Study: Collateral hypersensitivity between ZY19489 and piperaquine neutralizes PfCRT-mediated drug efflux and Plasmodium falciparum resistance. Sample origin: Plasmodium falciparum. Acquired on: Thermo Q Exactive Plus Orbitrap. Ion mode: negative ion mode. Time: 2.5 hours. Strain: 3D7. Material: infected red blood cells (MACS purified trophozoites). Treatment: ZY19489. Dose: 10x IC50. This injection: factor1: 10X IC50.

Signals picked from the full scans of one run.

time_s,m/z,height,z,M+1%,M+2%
1228,455.270,2.1e5,-,-,-
1228,441.291,1.7e5,-,-,-
1228,335.230,1.5e5,-,-,-
1228,320.183,1.3e5,-,-,-
1228,279.245,7.4e4,-,-,-
1228,319.189,7.0e4,-,-,-
1228,374.248,6.4e4,-,-,-
1228,304.193,5.6e4,-,-,-
1228,479.314,4.8e5,1,28,-
1228,392.246,3.1e5,1,26,-
1228,297.256,1.2e5,-,-,-
1228,368.201,8.1e4,-,-,-
1228,525.429,7.8e4,-,-,-
1228,291.180,7.5e4,-,-,-
1228,442.330,7.0e4,-,-,-
1228,498.357,6.7e4,-,-,-
1229,320.224,4.4e5,1,20,-
1229,429.327,2.3e5,-,-,-
1229,441.371,1.9e5,-,-,-
1229,457.330,1.7e5,-,-,-
1229,420.278,1.7e5,-,-,-
1229,554.492,1.6e5,1,39,-
1229,494.398,1.4e5,-,-,-
1229,441.254,1.1e5,-,-,-
1229,417.299,1.1e5,-,-,-
1229,386.276,8.4e4,-,-,-
1229,431.324,6.9e4,-,-,-
1229,445.309,5.6e4,-,-,-
1229,465.299,4.5e5,1,27,-
1229,408.260,1.4e5,-,-,-
1229,508.414,1.0e5,-,-,-
1229,364.262,9.3e4,-,-,-
1229,381.314,7.3e4,-,-,-
1229,422.341,7.2e4,-,-,-
1229,350.254,6.8e4,-,-,-
1229,458.270,6.5e4,-,-,-
1229,407.264,6.5e4,-,-,-
1229,436.320,6.0e4,-,-,-
1229,523.413,5.8e4,-,-,-
1229,482.314,5.8e4,-,-,-
1230,315.255,9.7e4,-,-,-
1231,437.340,3.5e5,1,25,-
1231,415.356,3.4e5,1,28,-
1231,391.311,8.3e4,-,-,-
1231,257.213,6.8e4,-,-,-
1231,415.275,5.8e4,-,-,-
1231,346.204,5.7e4,-,-,-
1231,380.294,1.0e5,-,-,-
1231,300.239,6.4e4,-,-,-
1232,404.282,4.7e5,1,23,-
1232,332.225,4.7e5,1,22,-
1232,335.212,3.9e5,-,-,-
1232,440.259,3.7e5,1,29,35
1232,405.315,3.3e5,1,18,-
1232,298.240,2.4e5,-,-,-
1232,405.278,2.1e5,-,-,-
1232,384.277,1.7e5,-,-,-
1232,337.210,1.3e5,-,-,-
1232,449.341,1.1e5,-,-,-
1232,379.275,1.0e5,-,-,-
1232,410.366,8.8e4,-,-,-
1232,321.220,6.5e4,-,-,-
1232,406.262,6.4e4,-,-,-
1232,453.335,3.7e5,-,-,-
1232,423.288,2.4e5,1,28,-
1232,464.304,2.3e5,-,-,-
1232,374.235,1.7e5,1,36,-
1232,323.272,1.5e5,-,-,-
1232,375.280,1.2e5,-,-,-
1232,254.177,1.0e5,-,-,-
1232,404.223,8.1e4,-,-,-
1232,442.294,8.0e4,-,-,-
1232,391.262,6.0e4,-,-,-
1232,456.382,5.7e4,-,-,-
1233,368.246,3.8e5,1,21,-
1233,445.279,1.3e5,-,-,-
1233,470.398,6.7e4,-,-,-
1233,402.268,6.1e4,-,-,-
1233,295.240,6.0e4,-,-,-
1234,446.276,2.8e5,1,19,-
1234,463.303,2.3e5,-,-,-
1234,326.199,2.0e5,-,-,-
1234,390.340,1.2e5,-,-,-
1234,462.306,1.1e5,-,-,-
1234,410.312,6.2e4,-,-,-
1234,419.294,5.1e5,-,-,-
1234,254.250,2.9e5,-,-,-
1234,378.230,2.2e5,1,20,-
1234,362.235,1.9e5,-,-,-
1234,316.170,1.8e5,-,-,-
1234,537.393,1.3e5,-,-,-
1234,460.370,1.3e5,-,-,-
1234,393.255,1.3e5,-,-,-
1234,322.204,8.8e4,-,-,-
1234,559.354,7.0e4,-,-,-
1234,366.230,6.1e4,-,-,-
1235,407.293,3.6e5,1,24,-
1235,475.320,1.0e5,-,-,-
1235,433.358,9.7e4,-,-,-
1235,369.314,9.5e4,-,-,-
1235,375.261,8.5e4,-,-,-
1235,410.293,8.5e4,-,-,-
1235,405.291,7.0e4,-,-,-
1235,433.347,6.2e4,-,-,-
1235,460.334,6.1e4,-,-,-
1235,414.299,4.9e5,1,25,-
1235,313.182,4.0e5,1,22,-
1235,433.309,2.8e5,1,28,-
1235,467.314,1.6e5,-,-,-
1235,467.387,1.3e5,-,-,-
1235,437.377,1.0e5,-,-,-
1235,469.286,9.4e4,-,-,-
1235,443.270,8.9e4,-,-,-
1235,403.256,8.0e4,-,-,-
1235,362.272,7.7e4,-,-,-
1235,339.303,5.9e4,-,-,-
1236,401.259,2.8e5,-,-,-
1236,305.177,1.7e5,-,-,-
1236,493.330,1.4e5,-,-,-
1236,372.241,1.1e5,-,-,-
1236,374.248,1.1e5,-,-,-
1236,486.393,9.1e4,-,-,-
1236,535.377,8.1e4,-,-,-
1236,477.372,7.5e4,-,-,-
1236,426.288,7.0e4,-,-,-
1236,399.244,6.6e4,-,-,-
1236,355.298,6.0e5,1,23,-
1236,398.293,2.2e5,-,-,-
1236,447.325,1.1e5,-,-,-
1236,399.361,8.8e4,-,-,-
1236,447.309,8.2e4,-,-,-
1236,441.272,7.5e4,-,-,-
1236,285.227,6.9e4,-,-,-
1237,439.275,2.4e5,-,-,-
1237,507.346,8.4e4,-,-,-
1238,424.345,5.1e5,1,28,-
1238,366.267,1.9e5,-,-,-
1238,429.371,1.7e5,1,29,-
1238,491.351,1.2e5,-,-,-
1238,420.325,6.3e4,-,-,-
1238,348.267,6.3e4,-,-,-
1238,533.434,6.2e4,-,-,-
1238,263.166,5.8e4,-,-,-
1238,389.283,2.3e5,1,30,-
1238,402.288,9.2e4,-,-,-
1238,493.403,6.3e4,-,-,-
1239,477.335,3.3e5,1,29,-
1239,420.361,1.6e5,-,-,-
1239,453.291,1.4e5,-,-,-
1239,473.220,3.5e5,1,28,-
1239,299.224,1.2e5,-,-,-
1239,454.331,9.5e4,-,-,-
1239,468.346,9.2e4,-,-,-
1239,349.228,8.3e4,-,-,-
1239,344.225,6.8e4,-,-,-
1240,271.229,5.2e5,1,19,-
1240,433.249,1.9e5,-,-,-
1240,471.265,9.1e4,-,-,-
1240,363.303,7.7e4,-,-,-
1240,431.343,7.2e4,-,-,-
1241,410.341,7.0e4,-,-,-
1241,461.325,6.3e4,-,-,-
1241,485.223,6.2e4,-,-,-
1241,455.387,4.4e5,1,27,-
1241,428.259,1.4e5,-,-,-
1241,452.304,1.0e5,-,-,-
1241,556.435,9.1e4,-,-,-
1241,332.261,8.8e4,-,-,-
1241,532.391,7.6e4,-,-,-
1242,498.430,3.3e5,1,30,-
1242,256.193,2.7e5,-,-,-
1242,517.441,1.5e5,-,-,-
1242,414.316,1.5e5,-,-,-
1242,261.198,7.3e4,-,-,-
1242,416.315,6.6e4,-,-,-
1242,417.291,6.2e4,-,-,-
1242,508.377,5.8e4,-,-,-
1242,421.309,4.7e5,1,26,-
1242,309.175,3.9e5,1,16,-
1242,440.315,1.9e5,-,-,-
1242,441.371,1.6e5,-,-,-
1242,476.292,8.1e4,-,-,-
1242,452.360,6.4e4,-,-,-
1242,321.256,6.0e4,-,-,-
1243,262.182,1.6e5,-,-,-
1243,460.249,5.9e4,-,-,-
1243,523.377,5.8e5,1,30,-
1243,415.356,3.8e5,1,24,-
1243,322.240,2.8e5,1,22,-
1243,403.239,2.2e5,1,23,35
1243,447.363,1.7e5,-,-,-
1243,531.457,1.6e5,1,29,-
1243,411.361,1.6e5,-,-,-
1243,489.335,7.5e4,-,-,-
1243,329.282,7.4e4,-,-,-
1243,554.419,6.1e4,-,-,-
1243,688.495,6.0e4,-,-,-
1243,496.414,5.7e4,-,-,-
1244,414.335,5.9e5,1,23,-
1244,449.304,5.3e5,1,26,-
1244,328.251,3.8e5,1,20,-
1244,348.256,3.4e5,1,22,-
1244,390.291,2.9e5,-,-,-
1244,252.161,2.9e5,-,-,-
1244,485.281,1.9e5,1,32,28
1244,354.314,1.4e5,-,-,-
1244,297.245,1.3e5,-,-,-
1244,392.288,8.7e4,-,-,-
1244,407.251,7.2e4,-,-,-
1244,388.287,6.0e4,-,-,-
1244,444.346,5.9e4,-,-,-
1244,496.341,5.9e4,-,-,-
1244,476.387,5.6e4,-,-,-
1245,464.304,3.3e5,1,26,-
1245,440.259,1.8e5,1,29,30
1245,493.367,1.4e5,-,-,-
1245,399.244,5.9e4,-,-,-
1245,509.434,5.9e4,-,-,-
1245,279.165,5.0e5,1,14,-
1245,383.293,3.9e5,-,-,-
1245,363.267,1.9e5,1,29,-
1245,358.281,1.4e5,-,-,-
1245,431.306,1.3e5,-,-,-
1245,372.277,1.2e5,-,-,-
1245,394.275,1.0e5,-,-,-
1245,400.320,7.4e4,-,-,-
1245,309.256,7.3e4,-,-,-
1245,442.331,5.7e4,-,-,-
1246,430.283,2.2e5,1,24,-
1246,362.248,1.8e5,-,-,-
1246,450.288,1.3e5,-,-,-
1246,272.224,7.5e4,-,-,-
1246,473.325,7.0e4,-,-,-
1246,374.248,6.3e4,-,-,-
1246,417.335,5.9e4,-,-,-
1246,364.245,5.8e4,-,-,-
1246,445.309,1.4e5,-,-,-
1246,390.249,6.8e4,-,-,-
1246,470.370,6.3e4,-,-,-
1246,306.245,6.2e4,-,-,-
1246,406.239,6.0e4,-,-,-
1247,264.198,3.1e5,1,17,-
1247,331.242,1.2e5,-,-,-
1247,307.240,8.2e4,-,-,-
1247,582.524,6.6e4,-,-,-
1247,384.289,6.1e4,-,-,-
1247,533.362,6.0e4,-,-,-
1247,277.145,5.7e4,-,-,-
1248,373.272,3.9e5,1,18,-
1248,376.251,9.6e4,-,-,-
1248,375.250,8.6e4,-,-,-
1248,451.392,6.3e4,-,-,-
1248,325.287,2.5e5,1,20,-
1248,663.582,8.6e4,-,-,-
1248,485.398,6.1e4,-,-,-
1248,386.306,5.9e4,-,-,-
1249,443.313,3.9e5,1,20,-
1249,398.309,2.2e5,-,-,-
1249,547.360,2.1e5,1,30,-
1249,376.324,2.0e5,1,28,-
1249,461.317,1.8e5,-,-,-
1249,442.316,1.7e5,-,-,-
1249,414.288,1.6e5,-,-,-
1249,546.363,1.1e5,-,-,-
1249,480.455,1.0e5,-,-,-
1249,449.188,7.4e4,-,-,-
1249,433.322,6.3e4,-,-,-
1249,410.366,5.9e4,-,-,-
1249,360.277,5.8e4,-,-,-
1249,357.241,3.6e5,1,20,-
1249,390.267,1.3e5,-,-,-
1249,433.276,1.2e5,-,-,-
1249,420.296,1.1e5,-,-,-
1249,372.256,7.6e4,-,-,-
1249,434.293,6.2e4,-,-,-
1250,379.262,1.8e5,-,-,-
1250,439.283,1.6e5,-,-,-
1250,433.358,1.3e5,-,-,-
1250,384.297,9.5e4,-,-,-
1250,487.358,9.5e4,-,-,-
1250,361.272,7.5e4,-,-,-
1250,373.264,4.1e5,1,22,32
1250,334.288,1.4e5,-,-,-
1250,428.351,7.7e4,-,-,-
1250,350.283,5.9e4,-,-,-
1251,309.220,1.6e5,-,-,-
1251,379.298,1.6e5,-,-,-
1251,387.250,1.0e5,-,-,-
1251,390.339,9.6e4,-,-,-
1251,401.282,7.1e4,-,-,-
1252,354.267,5.8e5,1,19,-
1252,439.320,4.8e5,-,-,-
1252,353.202,2.4e5,-,-,-
1252,466.367,2.0e5,1,31,-
1252,542.456,1.2e5,-,-,-
1252,345.196,6.6e4,-,-,-
1252,421.382,3.1e5,1,26,-
1252,293.188,1.7e5,-,-,-
1252,469.403,1.4e5,-,-,-
1252,424.309,8.2e4,-,-,-
1253,451.356,2.2e5,1,29,-
1253,382.298,1.5e5,-,-,-
1253,428.322,9.5e4,-,-,-
1253,364.234,8.7e4,-,-,-
1253,290.225,6.0e4,-,-,-
1253,413.377,4.6e5,1,24,-
1253,258.208,4.6e5,1,16,-
1253,526.461,4.1e5,1,31,-
1253,485.281,3.9e5,1,34,32
1253,403.298,2.3e5,1,29,-
1253,430.330,2.2e5,1,21,-
1253,467.281,1.5e5,-,-,-
1253,447.309,1.5e5,-,-,-
1253,440.323,1.3e5,-,-,-
1253,470.362,1.2e5,-,-,-
1253,449.353,1.2e5,-,-,-
1253,658.594,1.0e5,-,-,-
1253,435.325,1.0e5,-,-,-
1253,415.275,9.6e4,-,-,-
1253,474.349,7.5e4,-,-,-
1253,372.233,6.4e4,-,-,-
1253,460.333,6.0e4,-,-,-
1253,265.031,5.9e4,-,-,-
1253,281.196,5.8e4,-,-,-
1253,359.249,5.7e4,-,-,-
1254,483.346,5.5e5,1,28,-
1254,476.321,4.1e5,-,-,-
1254,464.304,3.0e5,1,24,-
1254,432.315,2.5e5,-,-,-
1254,440.259,2.0e5,1,29,35
1254,459.302,2.0e5,-,-,-
1254,473.398,1.6e5,-,-,-
1254,554.529,1.5e5,1,43,-
1254,251.250,9.8e4,-,-,-
1254,475.394,9.7e4,-,-,-
1254,502.416,8.2e4,-,-,-
1254,498.393,7.8e4,-,-,-
1254,356.238,7.5e4,-,-,-
1254,446.316,6.6e4,-,-,-
1254,505.310,6.4e4,-,-,-
1254,471.301,6.0e4,-,-,-
1254,509.434,5.9e4,-,-,-
1254,269.261,5.7e4,-,-,-
1254,320.261,5.6e4,-,-,-
1255,596.576,5.7e5,1,37,9
1255,475.264,4.5e5,1,27,-
1255,479.351,9.3e4,-,-,-
1255,363.244,8.5e4,-,-,-
1255,428.259,8.3e4,-,-,-
1255,375.280,8.2e4,-,-,-
1255,452.304,7.5e4,-,-,-
1255,372.292,6.9e4,-,-,-
1255,521.362,6.8e4,-,-,-
1255,531.346,5.7e4,-,-,-
1255,455.351,3.4e5,1,27,-
1255,283.229,1.4e5,-,-,-
1255,451.429,1.3e5,-,-,-
1255,391.335,6.3e4,-,-,-
1255,519.346,5.7e4,-,-,-
1255,568.508,5.6e4,-,-,-
1256,512.445,3.9e5,1,31,-
1256,269.213,3.1e5,1,18,-
1256,444.346,1.3e5,-,-,-
1256,335.212,8.2e4,-,-,-
1256,373.309,6.7e4,-,-,-
1256,430.311,6.3e4,-,-,-
1256,481.330,3.0e5,1,28,-
1256,454.356,2.4e5,1,31,38
1256,392.246,2.3e5,1,25,-
1256,457.286,1.6e5,-,-,-
1256,312.256,7.6e4,-,-,-
1256,433.322,6.0e4,-,-,-
1257,359.257,6.2e5,1,17,7
1257,397.228,1.4e5,-,-,-
1257,255.198,1.1e5,-,-,-
1257,419.271,6.2e4,-,-,-
1257,467.351,6.0e5,-,-,-
1257,407.330,4.3e5,1,27,-
1257,376.324,2.9e5,1,24,-
1257,389.253,2.9e5,-,-,-
1257,445.310,2.2e5,-,-,-
1257,510.429,1.2e5,-,-,-
1257,474.264,1.2e5,-,-,-
1257,516.445,1.1e5,-,-,-
1257,421.229,9.9e4,-,-,-
1257,366.228,9.6e4,-,-,-
1257,387.296,8.6e4,-,-,-
1257,377.259,6.6e4,-,-,-
1257,360.256,6.3e4,-,-,-
1257,306.245,6.2e4,-,-,-
1258,390.250,6.0e5,-,-,-
1258,404.271,4.8e5,1,26,31
1258,413.340,3.8e5,1,27,-
1258,346.242,3.3e5,1,17,-
1258,469.330,2.6e5,1,28,-
1258,414.299,2.5e5,1,20,28
1258,443.307,2.5e5,-,-,-
1258,456.346,1.2e5,-,-,-
1258,360.220,1.2e5,-,-,-
1258,528.476,1.1e5,-,-,-
